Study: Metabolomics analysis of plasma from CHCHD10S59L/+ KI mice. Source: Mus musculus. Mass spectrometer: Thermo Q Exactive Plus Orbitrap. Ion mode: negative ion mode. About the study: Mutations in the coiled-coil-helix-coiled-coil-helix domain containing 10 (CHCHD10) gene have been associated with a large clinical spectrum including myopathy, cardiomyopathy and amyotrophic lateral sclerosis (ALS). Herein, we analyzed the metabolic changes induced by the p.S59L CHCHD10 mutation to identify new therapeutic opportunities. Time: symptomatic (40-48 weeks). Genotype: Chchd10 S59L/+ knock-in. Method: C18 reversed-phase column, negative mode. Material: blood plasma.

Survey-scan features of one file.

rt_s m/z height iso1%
54 357.105 2.8e5 -
54 391.967 2.3e5 -
54 484.965 2.2e5 -
54 190.965 2.0e5 -
54 355.089 1.7e5 -
54 269.055 1.7e5 -
54 500.939 1.6e5 -
54 267.963 7.4e5 -
54 207.931 6.0e5 -
54 507.074 4.7e5 -
54 243.966 4.5e5 -
54 175.024 4.4e5 -
54 293.069 3.8e5 -
54 61.987 3.5e5 -
54 196.028 3.3e5 -
54 248.918 2.4e5 -
54 523.048 2.3e5 -
54 254.989 2.2e5 -
54 145.923 2.2e5 -
54 462.983 1.8e5 -
54 427.922 9.7e5 -
54 282.919 9.4e5 -
54 323.080 8.4e5 -
54 180.930 8.3e5 -
54 163.024 7.4e5 -
54 396.992 6.1e5 -
54 255.014 5.0e5 -
54 103.002 4.7e5 -
54 559.046 4.3e5 -
54 402.878 4.1e5 -
54 300.890 4.1e5 -
54 284.916 3.7e5 -
54 258.039 3.7e5 -
54 387.923 3.4e5 -
54 221.984 3.3e5 -
54 449.904 3.0e5 -
54 318.060 3.0e5 -
54 209.902 3.0e5 -
54 210.028 2.9e5 -
54 575.019 2.6e5 -
